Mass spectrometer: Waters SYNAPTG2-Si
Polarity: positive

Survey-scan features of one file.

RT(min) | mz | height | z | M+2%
6.52 | 351.803 | 7.3e4 | 3 | -
6.52 | 172.157 | 5.2e4 | 1 | -
6.55 | 356.474 | 4.1e4 | 3 | -
6.60 | 217.105 | 6.2e4 | 1 | 1
6.63 | 288.082 | 6.3e4 | 2 | -
6.63 | 287.582 | 4.8e4 | - | -
6.63 | 302.104 | 1.8e4 | 1 | -
6.65 | 370.173 | 1.6e5 | - | -
6.65 | 370.670 | 1.0e5 | 2 | -
6.65 | 263.147 | 8.6e4 | 1 | -
6.65 | 243.185 | 6.1e4 | 2 | -
6.65 | 247.449 | 6.0e4 | 3 | -
6.65 | 485.360 | 4.1e4 | 1 | 3
6.65 | 282.626 | 2.4e4 | 2 | -
6.65 | 176.091 | 2.1e4 | 1 | -
6.65 | 359.147 | 2.0e4 | 1 | -
6.67 | 312.133 | 2.7e4 | 1 | -
6.67 | 180.088 | 2.7e4 | 1 | -
6.67 | 350.086 | 1.7e4 | 1 | -
6.72 | 360.203 | 2.5e4 | 1 | -
6.72 | 396.992 | 1.7e4 | 2 | -
6.72 | 397.243 | 1.5e4 | - | -
6.75 | 302.198 | 8.8e4 | 1 | -
6.77 | 245.189 | 1.4e5 | 1 | 2
6.77 | 227.087 | 4.4e4 | 2 | -
6.79 | 249.099 | 1.8e5 | - | -
6.79 | 248.597 | 1.1e5 | - | -
6.79 | 249.596 | 9.4e4 | - | -
6.79 | 250.093 | 5.1e4 | - | -
6.79 | 302.124 | 4.8e4 | 1 | 2
6.79 | 479.168 | 4.4e4 | 1 | 11
6.79 | 256.099 | 3.3e4 | 2 | -
6.79 | 497.179 | 3.2e4 | 1 | 23
6.79 | 248.096 | 2.1e4 | - | -
6.79 | 478.168 | 1.8e4 | - | -
6.79 | 493.181 | 1.3e4 | 1 | 21
6.79 | 255.602 | 1.2e4 | - | -
6.80 | 127.039 | 2.3e4 | 1 | -
6.82 | 221.170 | 2.5e4 | 2 | -
6.85 | 243.185 | 9.3e4 | 2 | -
6.85 | 235.086 | 4.0e4 | 2 | -
6.85 | 485.360 | 3.3e4 | 1 | -
6.85 | 313.138 | 2.8e4 | 3 | -
6.85 | 469.207 | 1.4e4 | 2 | -
6.89 | 449.243 | 1.9e4 | 2 | -
6.89 | 449.493 | 1.5e4 | - | -
6.91 | 191.099 | 3.3e4 | 1 | -
6.92 | 309.104 | 2.1e4 | 2 | -
6.92 | 585.377 | 1.2e4 | 1 | -
6.94 | 293.193 | 1.6e4 | - | -
6.97 | 318.065 | 2.9e4 | 2 | -
6.99 | 221.171 | 6.5e4 | 2 | -
6.99 | 384.773 | 4.8e4 | 2 | -
6.99 | 256.851 | 3.0e4 | 3 | -
6.99 | 227.177 | 1.5e4 | - | -
7.01 | 360.204 | 4.4e4 | - | -
7.01 | 258.170 | 2.3e4 | 1 | -
7.01 | 367.151 | 1.4e4 | - | -
7.05 | 293.193 | 4.7e4 | 2 | -
7.05 | 393.166 | 4.3e4 | - | -
7.05 | 316.213 | 4.1e4 | - | -
7.05 | 585.377 | 1.7e4 | 1 | -
7.09 | 188.071 | 3.8e4 | 1 | -
7.09 | 362.761 | 1.8e4 | 2 | -
7.11 | 317.142 | 1.1e5 | 3 | -
7.11 | 467.699 | 8.4e4 | 2 | -
7.11 | 239.149 | 5.9e4 | 1 | -
7.11 | 312.802 | 5.6e4 | 3 | -
7.11 | 380.156 | 5.2e4 | 2 | -
7.11 | 388.178 | 3.9e4 | 2 | -
7.11 | 320.464 | 2.6e4 | 3 | -
7.11 | 359.819 | 2.6e4 | 3 | -
7.12 | 316.813 | 1.4e5 | - | -
7.12 | 474.708 | 9.8e4 | 2 | -
7.12 | 458.693 | 8.6e4 | 2 | -
7.12 | 379.175 | 8.4e4 | 2 | -
7.12 | 261.131 | 6.6e4 | 1 | -
7.12 | 395.186 | 6.2e4 | 2 | -
7.12 | 387.163 | 5.5e4 | 2 | -
7.12 | 438.212 | 3.4e4 | 1 | 5
7.12 | 160.043 | 2.9e4 | 1 | 4
7.12 | 277.105 | 2.9e4 | - | -
7.12 | 421.180 | 2.8e4 | 1 | -
7.12 | 176.091 | 2.5e4 | 1 | -
7.12 | 597.249 | 2.2e4 | 1 | -
7.12 | 307.654 | 1.7e4 | 2 | -
7.12 | 431.769 | 1.3e4 | 2 | -
7.16 | 298.099 | 4.7e4 | 1 | -
7.16 | 402.214 | 1.2e4 | 1 | -
7.19 | 295.124 | 3.0e4 | 1 | 6
7.19 | 300.199 | 2.6e4 | 2 | -
7.19 | 441.789 | 1.3e4 | 2 | -
7.21 | 227.088 | 7.1e4 | 2 | -
7.21 | 341.618 | 2.6e4 | 2 | -
7.21 | 226.589 | 1.7e4 | - | -
7.21 | 341.118 | 1.4e4 | - | -
7.23 | 258.664 | 6.0e4 | 2 | -
7.23 | 280.189 | 5.4e4 | 2 | -
7.23 | 516.114 | 1.6e4 | 1 | 36
7.23 | 516.320 | 1.3e4 | 1 | -
7.26 | 294.862 | 1.6e4 | 3 | -
7.28 | 114.092 | 2.0e5 | 1 | -
7.28 | 198.045 | 2.1e4 | - | -
7.28 | 311.130 | 1.3e4 | - | -
7.29 | 338.065 | 1.0e5 | 1 | 7
7.29 | 300.109 | 8.2e4 | 1 | 2
7.29 | 474.067 | 8.0e4 | 1 | -
7.29 | 322.090 | 6.0e4 | - | -
7.29 | 234.077 | 4.8e4 | - | -
7.29 | 282.099 | 2.6e4 | 1 | -
7.29 | 264.087 | 2.5e4 | - | -
7.29 | 599.392 | 1.7e4 | - | -
7.29 | 473.068 | 1.5e4 | - | -
7.31 | 202.104 | 5.0e4 | 1 | -
7.31 | 466.981 | 1.5e4 | 2 | -
7.31 | 467.228 | 1.5e4 | - | -
7.33 | 300.200 | 5.9e4 | 2 | -
7.33 | 316.212 | 3.2e4 | 1 | -
7.33 | 456.226 | 2.7e4 | - | -
7.33 | 455.975 | 2.7e4 | 2 | -
7.33 | 225.111 | 1.3e4 | 1 | -
7.35 | 283.177 | 8.9e4 | 1 | -
7.35 | 360.671 | 5.0e4 | 2 | -
7.35 | 273.128 | 4.4e4 | 2 | -
7.35 | 263.147 | 3.7e4 | 1 | -
7.35 | 240.782 | 3.2e4 | 3 | -
7.35 | 374.147 | 2.6e4 | 1 | -
7.35 | 421.136 | 1.6e4 | - | -
7.35 | 265.098 | 1.4e4 | - | -
7.36 | 305.158 | 4.8e4 | 1 | -
7.36 | 321.131 | 2.8e4 | 1 | 4
7.36 | 147.091 | 1.9e4 | - | -
7.40 | 227.183 | 4.6e5 | - | -
7.40 | 475.332 | 2.3e5 | 1 | 5
7.40 | 228.180 | 2.1e5 | 1 | -
7.40 | 249.162 | 2.0e5 | - | -
7.40 | 209.166 | 1.4e5 | 1 | -
7.40 | 453.346 | 1.3e5 | 1 | 2
7.40 | 265.131 | 8.4e4 | 1 | 6
7.40 | 227.353 | 7.3e4 | - | -
7.40 | 133.065 | 5.7e4 | - | -
7.40 | 311.130 | 5.4e4 | - | -
7.40 | 250.162 | 5.3e4 | 1 | -
7.40 | 246.149 | 4.3e4 | - | -
7.40 | 100.112 | 4.2e4 | 1 | -
7.40 | 467.698 | 2.9e4 | 2 | -
7.40 | 537.299 | 2.4e4 | 1 | -
7.40 | 459.355 | 1.8e4 | 1 | -
7.40 | 227.485 | 1.7e4 | - | -
7.43 | 458.692 | 3.0e4 | 2 | -
7.43 | 258.168 | 2.3e4 | 1 | -
7.43 | 312.133 | 2.1e4 | 3 | -
7.43 | 356.327 | 1.8e4 | 1 | -
7.45 | 130.159 | 1.2e5 | 1 | -
7.45 | 316.806 | 6.5e4 | 3 | -
7.45 | 300.215 | 1.4e4 | 1 | -
7.48 | 534.035 | 2.4e4 | 1 | 51
7.50 | 299.127 | 3.9e4 | 2 | -
7.52 | 396.094 | 3.0e5 | - | -
7.52 | 398.087 | 2.1e5 | 1 | 9
7.52 | 397.090 | 1.9e5 | - | -
7.52 | 395.092 | 1.5e5 | - | -
7.52 | 344.230 | 1.0e5 | 1 | -
7.52 | 327.203 | 8.9e4 | 1 | -
7.52 | 349.185 | 3.5e4 | 1 | -
7.52 | 410.104 | 2.7e4 | 1 | 61
7.52 | 378.077 | 2.5e4 | 1 | 36
7.52 | 365.159 | 2.3e4 | 1 | -
7.55 | 446.686 | 1.9e4 | 2 | -
7.55 | 225.111 | 1.9e4 | 1 | -
7.55 | 357.076 | 1.8e4 | 2 | -
7.56 | 474.707 | 1.1e5 | 2 | -
7.56 | 395.185 | 2.8e4 | 2 | -
7.56 | 368.076 | 2.7e4 | 1 | 34
7.56 | 307.654 | 2.0e4 | 2 | -
7.58 | 516.115 | 1.3e4 | 1 | 39
7.62 | 357.215 | 1.3e4 | 2 | -
7.63 | 534.035 | 4.2e4 | 1 | 47
7.63 | 348.071 | 2.2e4 | 2 | -
7.63 | 216.197 | 1.8e4 | - | -
7.65 | 388.256 | 1.2e5 | 1 | 3
7.65 | 371.230 | 5.9e4 | 1 | -
7.65 | 257.099 | 3.2e4 | 1 | -
7.65 | 393.210 | 2.6e4 | - | -
7.65 | 409.185 | 1.6e4 | 1 | 7
7.65 | 316.475 | 1.4e4 | - | -
7.67 | 378.150 | 1.1e5 | 1 | -
7.67 | 171.092 | 3.0e4 | 1 | -
7.68 | 318.090 | 1.1e5 | 2 | -
7.68 | 169.077 | 5.6e4 | 1 | -
7.68 | 319.087 | 5.4e4 | 2 | -
7.68 | 317.589 | 5.3e4 | - | -
7.68 | 208.051 | 4.5e4 | 2 | -
7.68 | 399.130 | 4.4e4 | 1 | -
7.68 | 415.103 | 2.7e4 | 1 | 7
7.68 | 221.167 | 1.3e4 | - | -
7.72 | 375.132 | 7.6e4 | 1 | -
7.72 | 471.357 | 2.3e4 | 1 | -
7.74 | 452.692 | 1.8e4 | 1 | -
7.75 | 432.283 | 1.2e5 | 1 | 3
